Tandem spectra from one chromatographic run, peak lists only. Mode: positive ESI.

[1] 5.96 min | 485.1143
masses = { 80.9444, 99.9940, 109.0668, 147.0655, 173.0736, 219.0096, 223.0669, 225.0668, 227.0260, 268.9995, 273.0793, 301.0600, 326.1635, 373.9274, 389.1702, 429.7529, 483.3209, 485.1122 };
heights = { 8, 11, 8, 9, 11, 9, 10, 9, 9, 20, 10, 20, 10, 11, 8, 9, 9, 100 };

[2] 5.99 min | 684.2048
masses = { 147.0652, 149.0450, 221.0824, 223.0622, 225.0539, 239.0811, 241.0965, 295.1031, 299.0624, 355.0685, 356.0704, 359.0323, 360.0224, 429.0931, 430.0873, 489.0517, 599.9426, 684.2097 };
heights = { 19, 27, 38, 20, 13, 15, 16, 14, 37, 33, 16, 60, 15, 100, 49, 16, 16, 44 };

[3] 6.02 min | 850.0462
masses = { 227.9243, 229.0489, 235.0217, 247.9364, 248.9081, 255.0307, 263.9404, 291.9310, 396.9269, 431.9567, 523.9499, 543.9062, 675.9865, 693.9861, 807.9981, 808.9485, 809.0153, 850.0450 };
heights = { 12, 7, 7, 6, 6, 6, 5, 5, 8, 5, 15, 6, 11, 6, 100, 6, 7, 11 };

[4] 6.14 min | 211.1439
masses = { 79.0025, 82.9442, 86.0959, 87.0974, 100.0749, 126.0553, 140.1474, 141.0658, 154.0650, 171.0256, 183.1490, 186.9290, 194.1209, 211.1455 };
heights = { 12, 5, 7, 4, 14, 5, 10, 6, 9, 5, 8, 4, 5, 100 };

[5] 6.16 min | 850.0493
masses = { 166.0427, 194.9479, 212.9030, 240.9874, 246.1254, 250.9131, 258.0413, 299.9272, 397.2646, 436.2879, 464.7540, 563.9530, 655.9713, 675.9885, 694.0235, 808.0009, 808.9982, 850.0545 };
heights = { 11, 8, 8, 9, 8, 8, 11, 14, 11, 9, 9, 9, 9, 10, 9, 100, 35, 32 };

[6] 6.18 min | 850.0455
masses = { 101.9882, 166.9524, 182.9682, 227.9216, 228.9135, 232.0778, 245.9419, 299.9376, 357.9470, 358.9259, 386.9195, 431.1012, 451.9715, 563.9699, 656.9881, 675.9805, 807.9994, 809.0065 };
heights = { 8, 6, 6, 8, 7, 6, 9, 8, 6, 6, 9, 7, 6, 9, 9, 13, 100, 17 };

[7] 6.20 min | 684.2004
masses = { 167.0556, 207.0346, 223.0594, 239.0892, 240.0945, 267.0052, 281.0423, 285.0096, 299.0639, 341.0256, 355.0717, 357.0767, 360.0311, 361.0255, 429.0916, 430.0896, 431.0840, 432.0869 };
heights = { 19, 18, 15, 24, 20, 14, 16, 14, 22, 14, 45, 15, 18, 16, 100, 61, 19, 14 };

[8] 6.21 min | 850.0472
masses = { 75.9349, 177.0270, 227.1586, 227.9226, 228.9115, 245.9345, 373.2993, 391.9300, 411.0884, 436.4208, 538.2501, 563.9736, 675.9900, 697.9337, 709.7230, 808.0035, 809.0071, 810.0245 };
heights = { 14, 11, 9, 30, 24, 9, 12, 12, 11, 10, 11, 16, 22, 12, 11, 100, 25, 10 };

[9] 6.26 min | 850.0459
masses = { 185.9515, 228.9073, 245.9236, 254.9728, 256.9569, 288.1493, 299.9262, 451.9441, 523.9631, 541.9568, 543.9673, 655.9743, 675.9780, 676.0226, 808.0025, 808.0834, 809.0059, 850.0415 };
heights = { 7, 7, 6, 6, 5, 6, 15, 9, 5, 5, 12, 5, 7, 5, 100, 7, 11, 16 };

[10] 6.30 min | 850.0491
masses = { 165.0064, 203.0476, 207.9227, 227.9234, 236.9613, 246.9253, 269.9370, 299.9316, 313.9376, 359.9586, 471.9638, 505.1676, 675.9879, 676.9739, 807.9995, 808.9902, 810.0264, 850.0529 };
heights = { 7, 6, 8, 7, 16, 9, 6, 6, 6, 9, 6, 6, 10, 8, 100, 6, 8, 11 };

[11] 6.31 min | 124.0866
masses = { 99.9507, 124.0863 };
heights = { 6, 100 };

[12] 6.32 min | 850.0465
masses = { 157.0182, 194.9512, 228.9113, 247.9437, 299.9220, 313.9447, 317.9421, 319.9237, 411.9367, 583.9763, 608.8506, 656.9731, 675.9800, 676.9954, 808.0014, 809.0052, 810.0026, 850.0362 };
heights = { 6, 7, 7, 6, 6, 7, 6, 6, 10, 8, 6, 6, 16, 9, 100, 15, 7, 7 };

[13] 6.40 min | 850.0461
masses = { 153.9857, 165.9385, 244.9272, 300.9317, 388.0365, 431.9606, 451.9693, 452.9267, 543.9538, 563.9702, 618.2354, 633.7797, 658.9899, 675.9715, 755.8374, 808.0054, 808.1363, 808.9954 };
heights = { 6, 6, 7, 6, 6, 7, 6, 6, 7, 10, 6, 8, 7, 15, 6, 100, 10, 33 };

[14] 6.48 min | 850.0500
masses = { 166.0260, 175.9961, 176.9260, 228.9139, 236.9597, 243.9409, 245.9362, 296.2227, 319.9339, 387.0865, 437.7171, 543.9646, 563.9630, 675.9818, 808.0018, 809.0076, 811.5040, 850.0511 };
heights = { 5, 6, 7, 10, 6, 14, 16, 6, 8, 5, 5, 8, 9, 19, 100, 19, 6, 12 };

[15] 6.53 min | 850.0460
masses = { 112.0384, 147.0564, 159.9455, 227.9267, 244.9410, 245.9357, 247.9310, 319.9298, 359.9449, 471.9614, 499.1870, 564.9666, 675.9818, 693.9985, 733.6611, 808.0002, 809.0054, 850.0366 };
heights = { 6, 5, 6, 10, 7, 8, 7, 7, 6, 6, 6, 6, 20, 7, 6, 100, 17, 16 };

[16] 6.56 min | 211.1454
masses = { 86.0983, 99.0622, 114.0921, 136.1299, 138.1298, 147.9550, 167.1152, 183.1569, 186.9267, 193.1593, 198.0829, 211.1454 };
heights = { 21, 7, 6, 6, 9, 6, 14, 9, 4, 5, 6, 100 };

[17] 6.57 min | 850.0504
masses = { 96.9118, 132.9998, 164.9550, 185.9471, 236.9606, 244.9255, 249.9012, 359.9710, 431.9535, 447.9511, 469.9582, 563.9655, 675.9638, 768.3773, 807.9999, 808.0766, 809.0112, 850.0581 };
heights = { 6, 6, 7, 6, 7, 8, 5, 6, 6, 6, 8, 10, 12, 6, 100, 8, 17, 21 };

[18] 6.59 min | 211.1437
masses = { 79.0207, 82.9442, 111.0425, 115.9646, 130.9317, 133.9047, 138.1218, 142.0793, 154.0735, 168.1133, 168.9173, 170.9625, 173.0922, 184.0729, 185.0706, 209.1216, 211.1453 };
heights = { 6, 4, 5, 7, 4, 7, 4, 4, 4, 6, 5, 5, 5, 7, 8, 5, 100 };

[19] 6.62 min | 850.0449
masses = { 207.0413, 228.9131, 236.9573, 245.9377, 246.9232, 276.9687, 277.0478, 299.9292, 321.0333, 329.9837, 382.2960, 431.9229, 675.9848, 765.9445, 807.9960, 808.0978, 808.9996, 850.0502 };
heights = { 5, 5, 5, 15, 10, 5, 5, 6, 5, 5, 5, 6, 9, 8, 100, 6, 17, 12 };

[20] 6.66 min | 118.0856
masses = { 76.9295, 77.0033, 90.8995, 91.0556, 94.9422, 118.0840 };
heights = { 4, 11, 7, 11, 9, 100 };

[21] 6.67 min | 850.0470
masses = { 107.9638, 149.9752, 171.9858, 190.9729, 225.9282, 236.9738, 244.9293, 246.9272, 259.9317, 319.9341, 359.9735, 416.8192, 563.9631, 675.9955, 676.9716, 808.0015, 809.0273, 850.0500 };
heights = { 4, 4, 5, 4, 7, 6, 5, 11, 5, 4, 5, 5, 9, 13, 6, 100, 14, 10 };

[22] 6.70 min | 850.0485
masses = { 210.9097, 235.1037, 243.9397, 245.9399, 279.3395, 291.8846, 313.1537, 337.9339, 431.9484, 472.2007, 475.0340, 563.9695, 583.9789, 675.9125, 675.9836, 693.9866, 807.9972, 809.0164 };
heights = { 4, 5, 4, 16, 4, 5, 4, 5, 5, 4, 6, 7, 5, 6, 11, 5, 100, 8 };

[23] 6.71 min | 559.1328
masses = { 80.9456, 208.0368, 223.0634, 225.0451, 225.0842, 260.9887, 268.9899, 283.0524, 285.0128, 287.0052, 287.0323, 295.1927, 300.0612, 357.0655, 358.0691, 373.1009, 376.0749, 559.1303 };
heights = { 5, 5, 8, 12, 6, 4, 4, 7, 7, 4, 5, 5, 10, 6, 6, 18, 4, 100 };

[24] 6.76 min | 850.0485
masses = { 163.9484, 175.9937, 212.9083, 225.0424, 227.9262, 227.9565, 243.9409, 267.0122, 289.0460, 297.9401, 355.0891, 411.9485, 564.9542, 675.9869, 788.0006, 808.0047, 809.0262, 850.0373 };
heights = { 6, 7, 7, 6, 27, 6, 13, 6, 6, 7, 7, 8, 6, 19, 7, 100, 24, 12 };

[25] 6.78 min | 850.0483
masses = { 153.9922, 165.9449, 195.9948, 205.9568, 225.9294, 245.9336, 246.9211, 248.9136, 249.9021, 270.9330, 452.3572, 675.9741, 676.9550, 676.9858, 808.0051, 808.9476, 809.0061, 850.0563 };
heights = { 5, 5, 6, 5, 9, 14, 6, 7, 7, 6, 5, 7, 5, 5, 100, 5, 23, 11 };

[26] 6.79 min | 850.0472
masses = { 149.9473, 228.9081, 242.0585, 248.9084, 250.8651, 254.9716, 256.7939, 314.9049, 429.9583, 543.9526, 675.9930, 676.9987, 805.0089, 807.9960, 808.9300, 808.9978, 809.9998, 850.0515 };
heights = { 6, 7, 6, 6, 6, 6, 6, 6, 6, 14, 16, 6, 9, 100, 6, 23, 6, 21 };

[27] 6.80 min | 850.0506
masses = { 145.9432, 195.9627, 234.9634, 236.9549, 245.9360, 248.9188, 265.0141, 341.0440, 359.9464, 470.9497, 471.9571, 492.9191, 655.9758, 675.9866, 807.9977, 809.0048, 809.0645, 850.0409 };
heights = { 6, 9, 6, 7, 6, 9, 6, 7, 6, 6, 5, 6, 6, 7, 100, 24, 10, 14 };

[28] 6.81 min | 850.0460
masses = { 152.0538, 167.9387, 227.9262, 232.9194, 245.9343, 246.9225, 319.9298, 415.6670, 451.9580, 481.3167, 675.9629, 676.9871, 693.9856, 807.9948, 808.0602, 809.0135, 809.9843, 850.0512 };
heights = { 5, 6, 11, 5, 7, 6, 5, 5, 9, 6, 6, 5, 6, 100, 8, 11, 7, 7 };

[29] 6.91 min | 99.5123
masses = { 78.9979, 79.9946, 87.0026, 88.0030, 89.0016, 96.0053, 97.0083, 97.9909, 98.0060 };
heights = { 9, 14, 29, 34, 9, 9, 100, 8, 8 };

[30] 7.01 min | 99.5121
masses = { 74.9344, 80.9341, 82.9990, 87.0045, 88.0053, 89.0012, 97.0087 };
heights = { 5, 7, 12, 33, 58, 19, 100 };

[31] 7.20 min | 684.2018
masses = { 147.0640, 207.0372, 221.0807, 223.0629, 225.0421, 239.0895, 267.0020, 268.9738, 296.1113, 299.0617, 300.0675, 341.0151, 355.0694, 359.0337, 429.0878, 430.0890, 431.0999, 565.0721 };
heights = { 16, 15, 15, 17, 58, 28, 19, 14, 19, 24, 21, 25, 20, 48, 100, 36, 26, 17 };

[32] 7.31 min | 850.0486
masses = { 210.9649, 212.9129, 236.9593, 245.9346, 317.9365, 329.9856, 451.9565, 508.4254, 635.3740, 656.9794, 675.9726, 676.0173, 808.0029, 808.9772, 809.0150, 810.0051, 850.0536 };
heights = { 5, 4, 5, 9, 7, 5, 7, 5, 4, 5, 8, 6, 100, 14, 14, 4, 16 };

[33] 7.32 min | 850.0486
masses = { 227.9250, 246.9256, 248.9171, 319.9404, 426.2297, 521.9570, 585.6984, 675.9835, 808.0008, 808.9996, 850.0452 };
heights = { 5, 6, 6, 5, 4, 4, 5, 6, 100, 13, 18 };

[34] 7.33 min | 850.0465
masses = { 137.1249, 170.0860, 177.0137, 210.9289, 245.9373, 246.9267, 251.9275, 299.9282, 341.0294, 359.9533, 489.9771, 675.9564, 676.0559, 808.0031, 809.0015, 850.0461 };
heights = { 6, 5, 4, 4, 8, 5, 6, 5, 4, 5, 4, 6, 5, 100, 17, 15 };

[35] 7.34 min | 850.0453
masses = { 155.9790, 185.9628, 194.0063, 228.9073, 233.1241, 244.9312, 299.9360, 336.2303, 340.9500, 359.9621, 431.9536, 471.9845, 583.9770, 656.9693, 675.9833, 808.0040, 809.0076, 850.0443 };
heights = { 11, 7, 6, 9, 6, 6, 6, 7, 6, 6, 8, 6, 8, 6, 11, 100, 17, 15 };

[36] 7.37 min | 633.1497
masses = { 154.0209, 209.0307, 224.0641, 225.0462, 227.0540, 266.9980, 283.0504, 287.0047, 287.0318, 299.0403, 299.0640, 301.0616, 303.0179, 355.0818, 356.0706, 357.0708, 373.0934, 633.1491 };
heights = { 3, 3, 4, 7, 3, 6, 8, 6, 4, 4, 4, 5, 4, 4, 4, 6, 11, 100 };

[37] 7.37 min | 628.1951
masses = { 207.0309, 223.0644, 224.0672, 225.0419, 226.0460, 265.0213, 268.9898, 281.0491, 283.0340, 285.0085, 286.0070, 297.0804, 299.0596, 355.0689, 371.1011, 372.1006, 373.0980, 429.0916 };
heights = { 22, 50, 15, 90, 14, 34, 19, 18, 16, 21, 22, 14, 59, 41, 100, 21, 15, 30 };

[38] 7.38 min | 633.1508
masses = { 167.0533, 208.0334, 211.0156, 223.0642, 225.0613, 265.0425, 284.0420, 299.0652, 300.0646, 301.0568, 355.0692, 356.0665, 356.0857, 357.0573, 371.1029, 373.0981, 612.5107, 633.1517 };
heights = { 4, 4, 4, 17, 17, 5, 5, 16, 5, 14, 10, 5, 4, 9, 5, 16, 4, 100 };

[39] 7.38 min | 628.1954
masses = { 207.0313, 223.0655, 225.0414, 250.9694, 267.0043, 281.0518, 285.0073, 297.0852, 299.0637, 300.0689, 355.0688, 356.0638, 356.0854, 357.0722, 371.1060, 372.1099, 373.0995, 430.0789 };
heights = { 32, 51, 20, 19, 66, 63, 45, 50, 47, 35, 53, 21, 21, 28, 100, 38, 20, 23 };

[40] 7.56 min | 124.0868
masses = { 83.0600, 124.0864 };
heights = { 5, 100 };

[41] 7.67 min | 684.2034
masses = { 147.0680, 207.0284, 223.0678, 227.0388, 239.0910, 240.0992, 251.0557, 281.0478, 299.0482, 355.0707, 356.0692, 357.0728, 359.0244, 361.0296, 429.0894, 430.0926, 431.0859, 432.0884 };
heights = { 14, 29, 16, 11, 15, 16, 11, 11, 11, 61, 28, 15, 29, 15, 100, 33, 16, 11 };

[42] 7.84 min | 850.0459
masses = { 152.9996, 175.9890, 227.9395, 232.9187, 234.9724, 245.9333, 248.9210, 320.9156, 382.7753, 500.9890, 543.9496, 656.9776, 675.9761, 676.9962, 807.9991, 809.0007, 809.9902, 850.0363 };
heights = { 5, 7, 5, 6, 6, 24, 5, 5, 7, 5, 8, 6, 6, 6, 100, 24, 7, 16 };

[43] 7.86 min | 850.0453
masses = { 117.9854, 207.9310, 212.9107, 227.9265, 268.9301, 299.9297, 320.9134, 451.9544, 521.0150, 543.9562, 583.9749, 655.9682, 675.9925, 732.9189, 808.0059, 809.0116, 810.0179, 850.0424 };
heights = { 7, 6, 5, 14, 6, 10, 9, 6, 6, 10, 8, 6, 9, 6, 100, 29, 7, 18 };

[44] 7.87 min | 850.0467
masses = { 165.9502, 185.9491, 212.1198, 227.9279, 245.9357, 246.9276, 328.9857, 338.8474, 386.2614, 564.0082, 627.9844, 655.9941, 675.9869, 693.9944, 807.9986, 808.9980, 809.9689, 850.0405 };
heights = { 5, 9, 4, 16, 8, 5, 4, 4, 5, 6, 5, 4, 5, 8, 100, 13, 4, 18 };

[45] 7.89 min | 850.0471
masses = { 149.9475, 175.9847, 194.0859, 228.9144, 242.9293, 245.9344, 675.9847, 807.2663, 808.0006, 809.0021, 809.0120 };
heights = { 6, 4, 4, 6, 5, 16, 13, 5, 100, 11, 14 };

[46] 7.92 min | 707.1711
masses = { 224.0648, 225.0406, 226.0439, 269.9808, 298.0883, 299.0705, 301.0750, 327.8643, 355.0668, 355.0931, 356.0778, 357.0712, 372.1076, 373.0940, 374.1035, 425.4196, 433.0851, 707.1716 };
heights = { 4, 4, 3, 3, 3, 5, 4, 4, 6, 4, 3, 4, 5, 5, 4, 3, 3, 100 };

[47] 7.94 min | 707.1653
masses = { 167.0559, 190.9072, 191.0029, 223.0779, 225.0509, 227.0394, 244.0843, 283.0366, 285.0002, 285.0357, 300.0706, 303.0556, 373.0952, 373.1279, 431.0834, 503.1004, 505.1089, 707.1672 };
heights = { 6, 5, 4, 4, 6, 8, 5, 6, 5, 7, 6, 4, 7, 5, 6, 5, 6, 100 };

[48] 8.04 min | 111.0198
masses = { 77.9974, 78.9993, 79.9974, 84.9935, 88.0040, 89.0023, 97.0088, 97.0471, 98.0067, 100.0182, 106.0163, 107.0143, 109.0197 };
heights = { 6, 30, 11, 7, 100, 34, 88, 7, 17, 15, 31, 5, 12 };

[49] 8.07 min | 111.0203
masses = { 78.9991, 80.9952, 83.9960, 87.0012, 88.0039, 89.0009, 92.9991, 97.0092, 98.0069, 100.0126, 102.9562, 106.0148, 107.0129 };
heights = { 18, 5, 12, 24, 99, 21, 10, 100, 44, 22, 5, 19, 4 };

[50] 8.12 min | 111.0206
masses = { 78.9976, 88.0044, 88.9997, 97.0088, 98.0077, 99.0048, 100.0143, 101.0098, 106.0142, 107.0121, 109.0135, 109.0278, 111.0196 };
heights = { 22, 82, 12, 100, 6, 7, 22, 6, 9, 17, 7, 5, 8 };

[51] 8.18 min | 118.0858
masses = { 117.0617, 117.9623, 118.0679, 118.0861 };
heights = { 14, 11, 15, 100 };

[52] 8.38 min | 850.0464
masses = { 162.9092, 164.9617, 212.9153, 227.9262, 243.9388, 245.9565, 246.9194, 248.9169, 254.9732, 317.9454, 320.9183, 431.9402, 543.9644, 655.9787, 675.9810, 808.0007, 809.0049, 850.0485 };
heights = { 6, 6, 7, 16, 7, 6, 6, 6, 6, 6, 6, 7, 7, 6, 15, 100, 31, 12 };

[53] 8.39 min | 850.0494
masses = { 227.9188, 228.9275, 245.9388, 248.9124, 299.9287, 451.9505, 675.9825, 808.0013, 809.0007 };
heights = { 6, 5, 13, 9, 5, 5, 22, 100, 14 };

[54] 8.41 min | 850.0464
masses = { 175.9872, 221.9495, 226.9279, 227.9228, 245.9460, 246.9164, 249.9052, 350.9677, 431.9515, 563.9655, 675.9687, 693.9855, 807.9985, 809.0150, 850.0444 };
heights = { 10, 4, 4, 12, 4, 5, 5, 4, 5, 9, 11, 6, 100, 21, 10 };

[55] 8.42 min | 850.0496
masses = { 182.9715, 184.8899, 212.9154, 241.9470, 243.9480, 245.9357, 246.9220, 248.9126, 299.9232, 340.9259, 388.9884, 391.9406, 655.9586, 675.9792, 807.9985, 808.1518, 809.0014, 809.9974 };
heights = { 5, 4, 8, 5, 4, 7, 9, 5, 6, 5, 5, 5, 6, 13, 100, 4, 30, 5 };

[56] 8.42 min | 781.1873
masses = { 214.1094, 223.0638, 226.0368, 227.0448, 243.9414, 286.0087, 357.0747, 372.0987, 373.0930, 429.0868, 430.0836, 437.1834, 448.1291, 503.0977, 521.1748, 694.0027, 736.0078, 781.1880 };
heights = { 9, 12, 9, 15, 12, 10, 12, 15, 9, 16, 12, 9, 10, 10, 9, 42, 16, 100 };

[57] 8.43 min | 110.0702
masses = { 78.9985, 82.0651, 83.9966, 87.0099, 88.0047, 93.0016, 96.0091, 97.0107, 99.0053, 101.9482, 106.0164, 110.0717 };
heights = { 46, 10, 13, 16, 36, 14, 14, 26, 8, 8, 25, 100 };

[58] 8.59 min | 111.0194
masses = { 78.9990, 83.9954, 84.9438, 87.0013, 88.0035, 89.0067, 91.0079, 93.0448, 97.0097, 98.0060, 100.0133, 106.0131, 109.0159 };
heights = { 26, 14, 9, 8, 91, 13, 8, 15, 100, 13, 21, 16, 26 };

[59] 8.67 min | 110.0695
masses = { 78.9962, 83.9984, 87.0022, 88.0046, 89.0043, 96.0095, 97.0109, 106.0158, 107.0180, 110.0672 };
heights = { 15, 28, 34, 69, 21, 14, 79, 37, 19, 100 };

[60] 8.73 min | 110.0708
masses = { 82.0653, 88.0040, 89.0046, 91.0047, 93.0576, 94.9416, 96.9857, 97.0083, 98.0049, 100.0109, 106.0121, 107.0157, 110.0691 };
heights = { 8, 54, 26, 12, 4, 7, 9, 63, 27, 10, 33, 9, 100 };

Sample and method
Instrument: maXis
Method: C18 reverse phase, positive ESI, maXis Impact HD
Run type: blank
Dataset: HMP cultures full set
Tags: bacteria, cultures, gut
